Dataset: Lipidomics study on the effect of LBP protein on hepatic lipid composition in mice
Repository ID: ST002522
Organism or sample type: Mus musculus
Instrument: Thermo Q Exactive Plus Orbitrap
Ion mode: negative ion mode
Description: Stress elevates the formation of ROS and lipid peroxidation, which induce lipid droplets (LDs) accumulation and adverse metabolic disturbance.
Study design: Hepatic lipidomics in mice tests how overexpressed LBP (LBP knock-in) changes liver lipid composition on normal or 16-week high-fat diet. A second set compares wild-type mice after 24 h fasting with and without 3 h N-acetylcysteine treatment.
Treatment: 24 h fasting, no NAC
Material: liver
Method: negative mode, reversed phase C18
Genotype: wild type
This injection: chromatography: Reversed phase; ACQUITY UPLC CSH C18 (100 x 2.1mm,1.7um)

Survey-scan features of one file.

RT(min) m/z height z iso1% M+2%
1.65 1025.5654 1.5e6 1 53 -
1.65 1107.6632 1.3e6 1 70 30
1.67 500.2782 1.1e8 1 27 5
1.67 1019.6116 2.4e6 1 58 21
1.67 1083.6636 1.8e6 1 56 19
1.67 362.2371 1.8e6 1 27 -
1.67 303.2328 1.3e6 1 19 -
1.67 568.2668 1.2e6 - - -
1.67 1001.5651 1.1e6 1 49 -
1.69 450.2626 3.4e6 1 22 5
1.69 615.3504 1.2e6 - - -
1.72 483.2728 3.7e6 1 27 18
1.72 388.2527 2.6e6 1 23 -
1.72 279.2327 1.1e6 - - -
1.74 476.2782 4.2e7 1 26 4
1.74 509.2881 1.7e6 1 40 -
1.76 527.2980 1.7e6 - - -
1.76 526.3155 1.4e6 - - -
1.78 590.3472 4.7e6 1 32 7
1.83 293.2122 1.3e6 1 23 -
1.90 502.2947 1.9e6 1 30 -
1.92 366.2648 1.4e6 1 23 -
1.96 540.2815 2.0e6 1 27 -
1.96 608.3190 1.9e6 1 35 -
1.99 480.3097 1.1e7 1 26 5
1.99 1035.6645 9.6e6 1 50 17
2.01 540.3302 2.7e8 1 29 6
2.03 584.3208 3.5e6 1 23 6
2.03 1061.6800 2.0e6 1 54 19
2.03 528.3093 1.9e6 1 30 19
2.05 573.3906 1.0e6 - - -
2.07 566.3465 3.4e7 1 30 6
2.07 947.6116 6.4e6 1 52 12
2.07 295.2276 3.6e6 - - -
2.07 336.2545 2.4e6 1 24 -
2.09 452.2783 1.7e8 1 24 4
2.09 610.3372 1.5e6 1 32 -
2.09 506.3251 1.2e6 1 30 -
2.09 255.2328 1.2e6 1 24 -
2.12 905.5649 2.4e6 1 55 18
2.14 973.6272 2.2e6 1 46 15
2.14 520.2660 1.2e6 1 24 -
2.14 552.2031 1.0e6 1 34 -
2.16 342.2648 1.1e6 1 29 -
2.18 478.2938 8.1e7 1 26 3
2.18 931.5805 1.8e6 1 48 16
2.21 599.3209 6.7e6 1 29 7
2.25 350.2700 2.8e6 1 25 -
2.25 546.2817 1.1e6 1 32 -
2.32 554.3465 3.9e6 1 32 6
2.32 504.3097 1.2e6 1 26 -
2.32 511.3039 1.1e6 1 29 -
2.37 436.2833 4.9e6 1 24 3
2.39 351.1268 1.4e6 1 20 4
2.41 453.1948 1.8e6 1 32 6
2.41 452.1875 1.3e6 - - -
2.44 410.2734 4.0e6 1 25 3
2.44 271.2278 1.4e6 1 18 -
2.46 466.2938 5.3e6 1 25 4
2.46 312.2543 2.1e6 1 17 3
2.46 462.2991 1.4e6 1 22 -
2.46 715.5334 1.2e6 1 48 12
2.48 401.1425 6.6e6 1 31 4
2.48 301.2171 1.9e6 1 20 3
2.62 297.2434 2.5e6 1 20 2
2.62 338.2700 1.8e6 1 24 3
2.64 377.1425 7.4e6 1 29 3
2.64 422.1403 1.2e6 1 32 7
2.66 654.3601 1.7e6 1 51 15
2.69 277.2171 1.0e6 1 23 -
2.73 508.3408 2.8e6 1 31 -
2.75 568.3620 8.8e7 1 30 6
2.75 326.2700 3.7e6 1 19 -
2.75 1091.7267 1.7e6 1 57 18
2.75 378.3013 1.6e6 1 26 -
2.75 450.3009 1.1e6 1 31 -
2.77 636.3501 2.3e6 1 30 -
2.77 271.2278 1.5e6 1 22 -
2.77 395.2203 1.5e6 1 24 -
2.80 655.4739 2.0e6 1 48 11
2.82 327.2329 3.5e7 1 24 3
2.82 426.3015 5.3e6 1 27 4
2.82 612.3529 3.0e6 1 35 7
2.82 472.1556 1.3e6 1 48 11
2.84 352.2857 6.0e6 1 24 2
2.84 754.3911 4.0e6 1 61 19
2.84 514.1664 2.2e6 1 35 8
2.84 738.3962 1.5e6 1 53 16
2.87 427.1581 1.8e7 1 31 5
2.87 386.2735 8.3e6 1 22 4
2.87 1003.6746 2.6e6 1 47 17
2.87 416.3169 1.2e6 1 27 -
2.89 283.2641 1.0e6 1 23 -
2.91 480.3094 2.5e8 1 26 4
2.91 961.6276 6.8e6 1 54 17
2.91 580.2350 1.8e6 1 34 15
2.91 983.6092 1.1e6 1 56 -
3.00 635.5074 1.6e6 1 39 9
3.05 392.3171 6.4e6 1 30 4
3.05 548.2972 4.3e6 1 25 5
3.05 506.3250 3.4e6 1 28 -
3.05 429.1949 2.1e6 1 28 -
3.05 724.4592 1.8e6 1 50 14
3.07 412.2891 1.1e7 1 27 4
3.07 403.1582 1.1e7 1 31 5
3.07 490.1661 1.7e6 1 36 8
3.09 667.5336 1.9e7 1 39 9
3.09 666.5370 4.4e6 - - -
3.09 735.5210 2.7e6 1 45 9
3.09 706.3910 1.9e6 1 55 17
3.11 303.2328 1.3e7 1 21 2
3.11 353.1424 1.2e6 1 21 -
3.11 448.1556 1.1e6 1 39 -
3.16 693.5492 7.4e6 1 41 11
3.20 429.1739 3.2e6 1 35 5
3.23 692.5525 1.6e6 - - -
3.25 719.5649 7.2e6 1 45 13
3.25 329.2485 3.0e6 1 24 4
3.25 761.5367 2.1e6 1 42 13
3.25 718.5684 1.7e6 - - -
3.27 379.1582 1.8e7 1 29 3
3.27 463.2889 9.5e6 1 30 4
3.27 231.9313 5.9e6 - - -
3.27 265.1478 3.4e6 1 13 -
3.27 424.1559 2.7e6 - - -
3.27 787.5524 2.5e6 1 44 11
3.27 477.3044 1.9e6 - - -
3.27 313.2384 1.6e6 1 19 -
3.27 500.2784 1.4e6 1 30 -
3.27 342.2470 1.3e6 1 27 -
3.27 293.1758 1.1e6 - - -
3.29 494.3253 4.7e6 - - -
3.29 466.1663 4.3e6 1 34 7
3.29 658.3913 4.2e6 - - -
3.29 582.3783 2.5e6 1 28 5
3.29 524.2783 2.1e6 1 29 -
3.29 362.8753 1.4e6 1 28 5
3.29 206.9722 1.1e6 - - -
3.31 464.3143 1.6e7 1 24 4
3.31 354.3013 7.5e6 1 25 3
3.33 279.2328 1.4e7 1 19 2
3.33 642.3965 2.9e6 1 47 13
3.36 659.3940 2.2e6 - - -
3.36 708.4883 1.4e6 1 46 15
3.40 402.3013 8.8e6 1 27 4
3.42 299.2590 1.4e6 1 24 -
3.42 495.3289 1.4e6 - - -
3.44 398.1320 1.2e6 1 28 31
3.49 561.3583 1.5e6 1 29 7
3.49 380.3169 1.5e6 1 24 -
3.54 329.2485 2.2e6 1 24 3
3.56 429.1738 1.6e6 1 31 6
3.60 428.3169 1.7e6 1 32 4
3.68 405.1738 2.8e6 1 34 4
3.70 368.3169 1.5e6 1 24 3
3.82 465.3042 1.2e7 1 30 3
4.07 431.1894 3.4e6 1 36 6
4.14 331.2642 1.7e6 1 21 -
4.14 374.1321 1.1e6 - - -
4.17 355.1581 1.3e7 1 26 1
4.17 400.1558 1.6e6 1 31 4
4.17 293.1758 1.1e6 1 22 -
4.19 610.3911 3.4e6 1 45 12
4.19 442.1664 2.2e6 1 29 6
4.19 594.3964 1.8e6 1 44 -
4.19 508.3408 1.6e6 1 29 6
4.22 231.9313 6.8e6 - - -
4.24 255.2328 2.5e6 1 18 2
4.30 636.4070 1.2e6 1 50 15
4.35 479.3199 2.2e6 - - -
4.35 426.1716 1.5e6 1 29 6
4.37 468.1820 3.3e6 1 33 7
4.37 662.4226 2.1e6 1 51 16
4.37 362.8753 1.1e6 - - -
4.40 381.1738 1.0e7 1 28 4
4.40 281.2484 6.7e6 1 19 2
4.40 480.3091 2.5e6 1 27 6
4.40 790.5869 1.0e6 - - -
4.42 791.5838 4.3e6 1 47 14
4.42 265.1478 2.9e6 1 13 -
4.42 357.2799 1.3e6 1 27 -
4.42 452.2783 1.1e6 1 27 -
4.44 723.5961 3.8e7 1 44 12
4.44 722.5995 8.7e6 - - -
4.48 457.2262 1.5e6 1 35 6
4.71 407.1895 1.7e6 1 29 4
4.81 736.5196 1.0e7 1 47 15
4.85 762.5353 1.5e6 1 47 15
5.09 703.3670 1.0e6 1 47 16
5.56 443.2475 3.9e6 1 35 11
5.58 865.5030 6.4e6 1 56 17
5.84 841.5029 1.7e7 1 53 16
5.84 767.4874 2.3e6 1 49 12
5.86 383.1895 1.1e7 1 30 3
5.86 666.4541 2.3e6 1 47 14
5.86 265.1478 2.2e6 1 10 4
5.86 634.4332 1.3e6 1 44 10
5.86 470.1976 1.3e6 1 32 7
5.86 428.1874 1.0e6 1 31 6
5.89 231.9313 3.1e6 - - -
